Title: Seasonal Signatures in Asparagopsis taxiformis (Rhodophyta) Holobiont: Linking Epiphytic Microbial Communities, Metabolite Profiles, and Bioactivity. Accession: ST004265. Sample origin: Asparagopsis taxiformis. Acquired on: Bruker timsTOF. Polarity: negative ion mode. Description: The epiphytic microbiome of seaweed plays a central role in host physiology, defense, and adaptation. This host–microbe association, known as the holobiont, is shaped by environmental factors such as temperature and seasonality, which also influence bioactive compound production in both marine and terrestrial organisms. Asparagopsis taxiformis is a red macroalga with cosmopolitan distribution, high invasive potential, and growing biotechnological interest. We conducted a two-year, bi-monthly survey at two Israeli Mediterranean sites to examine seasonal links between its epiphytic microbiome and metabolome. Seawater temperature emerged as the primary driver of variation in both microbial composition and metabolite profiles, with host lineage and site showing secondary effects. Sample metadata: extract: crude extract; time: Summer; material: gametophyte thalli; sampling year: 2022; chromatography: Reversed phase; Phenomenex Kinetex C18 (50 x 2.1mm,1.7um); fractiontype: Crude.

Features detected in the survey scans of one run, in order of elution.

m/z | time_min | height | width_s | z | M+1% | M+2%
340.750 | 6.51 | 1.4e3 | 10 | - | - | -
162.961 | 6.51 | 1.3e3 | 18 | - | - | -
204.913 | 6.51 | 1.1e3 | 14 | - | - | -
762.505 | 6.53 | 1.9e3 | 8 | - | - | -
760.508 | 6.53 | 1.7e3 | 7 | - | - | -
522.746 | 6.53 | 1.3e3 | 7 | - | - | -
292.765 | 6.54 | 4.7e3 | 48 | - | - | -
228.813 | 6.54 | 2.8e3 | 31 | - | - | -
230.811 | 6.54 | 2.4e3 | 41 | - | - | -
138.875 | 6.54 | 2.0e3 | 40 | - | - | -
764.505 | 6.54 | 1.9e3 | 7 | - | - | -
271.228 | 6.54 | 1.6e3 | 4 | - | - | -
691.298 | 6.54 | 1.5e3 | 4 | - | - | -
294.763 | 6.56 | 4.4e3 | 54 | - | - | -
640.524 | 6.56 | 1.5e3 | 4 | - | - | -
140.920 | 6.56 | 1.2e3 | 4 | - | - | -
662.616 | 6.58 | 5.4e3 | 6 | - | - | -
660.618 | 6.58 | 2.9e3 | 4 | - | - | -
666.612 | 6.58 | 2.6e3 | 6 | - | - | -
388.687 | 6.60 | 5.4e3 | 6 | - | - | -
444.712 | 6.60 | 4.8e3 | 6 | - | - | -
434.692 | 6.60 | 4.7e3 | 7 | - | - | -
384.690 | 6.60 | 4.1e3 | 7 | - | - | -
430.696 | 6.60 | 4.0e3 | 7 | - | - | -
248.815 | 6.60 | 2.8e3 | 50 | - | - | -
136.878 | 6.60 | 1.6e3 | 18 | - | - | -
246.817 | 6.60 | 1.2e3 | 10 | - | - | -
230.872 | 6.62 | 2.5e3 | 20 | - | - | -
290.767 | 6.62 | 1.7e3 | 37 | - | - | -
217.003 | 6.62 | 1.4e3 | 22 | - | - | -
265.108 | 6.64 | 3.0e3 | 7 | - | - | -
326.924 | 6.64 | 2.5e3 | 13 | - | - | -
328.922 | 6.66 | 4.1e3 | 15 | - | - | -
330.920 | 6.66 | 1.9e3 | 15 | - | - | -
586.519 | 6.69 | 5.4e3 | 6 | - | - | -
584.521 | 6.69 | 4.7e3 | 6 | - | - | -
588.516 | 6.69 | 4.6e3 | 5 | - | - | -
426.666 | 6.69 | 4.2e3 | 6 | - | - | -
346.757 | 6.69 | 2.6e3 | 6 | - | - | -
344.759 | 6.71 | 3.8e3 | 6 | - | - | -
